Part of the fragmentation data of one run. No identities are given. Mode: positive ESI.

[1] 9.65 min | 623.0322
peak_mz	relative abundance
269.938	3.9
287.948	3.8
289.943	6.4
291.938	3.9
311.949	3.7
331.953	12.8
351.959	7.0
353.956	4.1
393.971	20.5
395.966	4.4
413.977	13.0
415.974	11.9
455.988	20.3
457.983	5.2
475.993	19.7
477.990	36.2
478.990	4.3
540.006	97.0
541.010	9.3
558.016	32.5
559.018	4.7
623.032	100.0

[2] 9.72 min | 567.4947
peak_mz	relative abundance
109.101	2.9
194.083	3.1
281.299	5.5
282.279	59.8
283.279	14.1
284.300	3.7
299.308	10.7
300.313	6.6
309.324	6.5
310.309	53.8
311.310	7.4
312.318	4.7
327.332	5.2
366.123	2.9
564.618	4.7
565.619	3.0
567.494	100.0

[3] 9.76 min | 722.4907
peak_mz	relative abundance
383.141	2.0
439.203	14.3
440.206	4.4
495.266	84.3
496.269	25.9
497.274	3.7
551.329	100.0
552.332	34.1
553.333	6.0
607.390	80.6
608.395	31.4
609.397	6.3
663.453	42.0
664.455	18.8
665.458	3.9
685.435	40.1
686.438	2.4

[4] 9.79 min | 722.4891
peak_mz	relative abundance
383.138	2.4
439.203	16.9
440.205	4.9
495.265	96.0
496.269	29.6
497.271	4.1
551.327	100.0
552.332	34.9
553.334	6.2
607.391	78.0
608.393	33.6
609.397	5.2
663.453	38.6
664.457	16.7
665.460	4.5
685.434	34.3

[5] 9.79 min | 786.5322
peak_mz	relative abundance
123.092	4.3
124.087	100.0
125.081	15.9
126.066	2.9
184.073	10.0
439.204	5.0
495.265	35.3
496.270	9.1
551.329	37.5
552.336	13.7
553.334	2.5
607.390	37.7
608.396	14.9
609.401	2.7
663.455	22.6
664.464	8.2
665.452	2.1

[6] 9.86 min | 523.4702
peak_mz	relative abundance
130.087	4.5
171.998	5.0
207.178	5.2
268.261	5.8
521.335	4.9
523.470	100.0

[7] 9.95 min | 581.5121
peak_mz	relative abundance
133.978	4.6
153.163	4.4
213.076	4.7
225.053	4.1
273.884	4.0
282.274	6.1
283.268	4.2
289.105	4.7
497.289	3.9
578.652	5.5
579.489	10.6
581.512	100.0

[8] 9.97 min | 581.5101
peak_mz	relative abundance
97.065	4.0
103.040	3.8
111.108	3.6
223.002	4.9
282.280	4.5
283.283	4.2
296.260	3.6
454.156	3.5
579.491	5.8
579.574	3.9
581.513	100.0

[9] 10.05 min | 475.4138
peak_mz	relative abundance
107.050	100.0
108.055	17.7
121.064	3.9
149.059	35.4
150.063	4.7
160.964	2.5
163.112	45.4
164.115	3.2
205.128	6.5
473.349	2.8

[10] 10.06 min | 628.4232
peak_mz	relative abundance
211.021	6.7
249.078	8.4
251.053	8.0
267.090	12.7
275.054	7.5
277.074	18.3
289.079	6.2
291.088	6.6
293.081	7.9
295.049	11.4
296.054	6.8
299.068	9.8
311.076	22.8
317.108	9.9
320.085	9.3
325.097	8.9
335.116	8.3
338.103	8.4
339.109	8.4
488.273	10.7
529.323	24.5
530.324	25.1
531.333	11.1
532.316	8.2
543.329	8.8
570.355	6.9
571.368	12.5
572.373	100.0
573.375	37.3
574.372	29.4
575.367	13.0
585.386	22.2
587.391	23.9
588.413	31.7
589.409	14.7
605.404	16.0

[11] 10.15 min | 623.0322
peak_mz	relative abundance
269.935	5.2
287.946	4.0
289.942	7.3
290.929	3.8
291.938	4.1
311.949	3.5
329.956	3.5
331.952	8.4
333.953	4.3
351.961	11.8
352.946	5.0
353.954	5.2
373.962	3.7
393.969	20.2
395.967	6.5
413.976	14.4
415.974	11.9
455.989	17.8
457.983	4.8
475.994	20.7
477.988	36.1
478.988	4.6
494.001	3.8
540.005	99.6
541.008	9.8
558.015	35.0
559.019	5.5
623.031	100.0

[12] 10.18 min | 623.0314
peak_mz	relative abundance
269.936	4.8
289.943	9.7
290.928	6.2
311.948	3.9
331.954	9.7
333.953	4.0
351.962	8.3
353.954	4.8
393.970	17.6
413.977	10.9
415.973	12.2
455.987	25.0
457.980	5.0
475.993	24.5
477.990	38.6
478.986	5.0
540.006	97.8
541.007	9.2
558.017	28.3
559.021	4.0
623.032	100.0

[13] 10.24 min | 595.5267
peak_mz	relative abundance
221.105	5.2
235.135	5.0
263.087	5.1
282.274	5.1
286.967	4.9
309.336	7.3
310.312	36.7
593.514	29.5
595.526	100.0

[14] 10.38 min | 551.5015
peak_mz	relative abundance
111.043	5.2
115.968	9.9
133.978	12.6
165.113	7.4
185.132	6.8
192.000	5.3
241.072	6.6
279.112	5.5
282.099	4.9
282.278	5.8
283.279	6.0
295.276	6.9
297.325	4.9
310.965	5.4
381.131	4.9
396.971	6.9
502.977	5.4
505.002	5.7
551.500	100.0

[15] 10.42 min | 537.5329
peak_mz	relative abundance
133.975	6.3
160.008	3.1
281.294	15.7
282.277	100.0
283.282	15.0
295.093	3.5
299.270	2.8
299.309	14.3
300.301	3.9
309.105	3.6
311.304	3.6
327.092	3.4
450.365	2.7

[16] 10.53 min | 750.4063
peak_mz	relative abundance
655.313	2.3
709.381	100.0
710.382	52.7
711.379	57.0
712.390	10.7
713.394	6.2
750.399	4.3

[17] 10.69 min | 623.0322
peak_mz	relative abundance
226.979	3.7
266.926	6.5
274.935	3.6
287.949	5.0
289.946	8.0
290.924	4.1
291.939	5.2
311.946	5.8
331.955	15.3
333.949	4.7
351.958	11.9
352.943	3.7
353.961	8.0
373.967	3.9
391.974	5.2
393.970	25.2
411.982	5.2
413.976	18.7
415.971	13.4
455.987	18.2
457.978	7.7
475.993	24.6
477.987	36.1
478.985	4.8
540.005	90.1
541.015	13.9
558.015	31.6
559.016	3.9
619.447	4.3
621.426	5.9
623.031	100.0

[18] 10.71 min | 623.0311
peak_mz	relative abundance
204.970	4.1
248.978	4.1
269.935	5.7
289.944	10.3
291.942	7.3
309.953	5.9
311.951	3.9
329.959	4.4
331.953	21.6
333.947	3.6
334.928	4.1
351.956	10.2
352.945	6.3
353.957	5.6
373.958	5.3
391.974	5.9
393.967	21.3
395.965	11.3
411.985	3.6
413.975	26.8
415.971	16.1
416.957	5.4
455.987	20.0
457.987	9.2
475.994	28.3
477.992	51.7
493.996	6.6
540.005	100.0
541.006	15.7
558.017	40.5
559.025	3.6
623.030	97.2

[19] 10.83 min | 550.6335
peak_mz	relative abundance
298.351	7.0
310.141	4.9
311.145	3.8
327.138	3.9
415.010	4.0
548.396	3.9
550.626	100.0

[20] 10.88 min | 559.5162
peak_mz	relative abundance
115.965	6.0
233.108	5.0
475.252	5.5
543.334	4.5
557.446	5.7
559.515	100.0

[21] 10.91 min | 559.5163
peak_mz	relative abundance
116.971	5.8
133.977	6.4
163.148	5.2
384.017	5.5
557.431	8.3
559.516	100.0

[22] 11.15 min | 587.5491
peak_mz	relative abundance
115.966	4.7
221.112	4.2
569.482	4.0
587.548	100.0

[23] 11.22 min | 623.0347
peak_mz	relative abundance
227.984	4.8
243.946	4.2
248.916	3.9
254.926	5.0
269.936	11.6
270.939	5.7
289.945	6.1
291.933	7.2
296.332	5.2
309.945	4.0
331.953	11.1
332.940	4.3
349.953	4.0
351.960	6.2
352.967	4.2
353.953	10.3
354.937	4.8
371.968	7.3
393.970	30.7
395.966	7.4
413.974	22.5
414.976	5.1
415.975	19.3
455.990	23.6
457.986	4.7
475.994	29.6
476.998	6.7
477.988	32.2
478.983	5.1
520.013	5.7
540.005	93.9
541.002	11.9
558.015	34.9
620.409	4.6
621.435	5.8
623.032	100.0

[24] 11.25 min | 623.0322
peak_mz	relative abundance
123.995	3.6
242.956	3.6
247.935	6.4
254.936	4.3
267.943	5.3
269.938	4.3
287.943	3.9
290.009	6.2
290.925	6.1
309.948	7.1
311.943	3.6
329.955	4.7
331.952	13.8
333.946	6.8
349.958	7.9
351.963	9.7
352.946	6.9
354.948	4.6
365.971	4.2
393.968	23.5
395.961	5.1
413.984	9.4
415.976	20.2
433.976	5.1
455.995	13.0
456.986	3.7
457.979	5.3
475.995	24.7
477.988	25.5
478.992	10.8
495.996	7.8
540.004	100.0
541.005	13.5
558.016	35.0
621.424	12.7
623.034	92.1

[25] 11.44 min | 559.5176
peak_mz	relative abundance
122.034	6.5
237.056	5.9
495.016	5.4
501.012	6.0
557.441	12.8
559.515	100.0

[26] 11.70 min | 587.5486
peak_mz	relative abundance
301.142	5.4
325.019	6.2
489.373	5.4
549.379	5.1
558.019	10.7
587.547	100.0

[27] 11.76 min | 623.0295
peak_mz	relative abundance
127.997	4.6
140.088	4.7
172.979	4.6
186.964	7.1
213.044	4.6
217.020	4.6
244.933	4.2
262.191	4.8
269.937	8.6
274.934	5.6
288.934	6.4
289.001	4.9
289.940	12.1
311.953	4.5
331.959	12.2
351.960	11.1
353.953	10.5
372.952	5.4
373.975	7.3
393.970	25.0
413.968	11.5
415.973	12.9
455.987	18.2
475.988	13.7
476.993	4.9
477.989	36.3
478.991	5.5
493.999	6.4
540.005	100.0
541.014	7.1
558.010	19.6
565.036	4.3
602.050	4.9
620.444	6.5
621.430	12.3
623.031	89.3

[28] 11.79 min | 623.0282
peak_mz	relative abundance
151.989	5.2
209.078	6.0
245.938	7.3
252.930	5.6
266.931	5.7
287.946	5.0
289.951	5.5
290.926	12.4
291.941	5.2
311.953	6.3
331.951	17.1
332.944	5.5
333.949	8.6
349.966	10.7
351.962	19.4
353.954	8.9
354.932	6.3
393.971	14.2
413.974	29.4
415.973	23.1
455.984	18.1
457.982	8.1
475.994	26.1
476.993	6.8
477.988	37.9
479.978	5.4
518.003	5.2
540.007	97.3
541.009	14.3
558.022	42.1
559.029	6.8
602.017	6.3
619.419	5.4
620.435	8.1
621.423	8.0
623.032	100.0

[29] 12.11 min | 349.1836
peak_mz	relative abundance
109.103	2.4
225.077	2.3
347.173	10.1
349.182	100.0

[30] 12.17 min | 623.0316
peak_mz	relative abundance
158.962	4.3
206.981	4.0
216.922	4.8
218.914	3.5
226.952	6.0
243.937	3.5
269.938	3.6
289.941	9.3
309.950	4.2
331.953	6.5
333.948	6.2
349.959	4.2
351.959	8.4
353.958	4.6
393.973	16.5
394.976	3.6
395.964	5.5
413.980	23.8
415.971	19.8
416.961	5.0
455.989	20.8
456.992	4.0
457.983	6.2
475.992	20.7
476.992	3.8
477.989	33.5
478.968	3.8
478.998	3.5
494.009	3.7
540.007	100.0
541.007	10.0
558.023	22.0
559.023	4.7
602.023	5.2
621.413	4.7
623.031	90.7

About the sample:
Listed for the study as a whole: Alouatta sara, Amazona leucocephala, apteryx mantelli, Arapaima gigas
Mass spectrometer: maXis
Sample: method: positive ESI, C18, maXis qTOF; extract: methanol (100%); order: rheiformes; material: gall bladder
Dataset: BileAcid - AnimalExtracts 88 positive
Tags: bile acid, animal extract
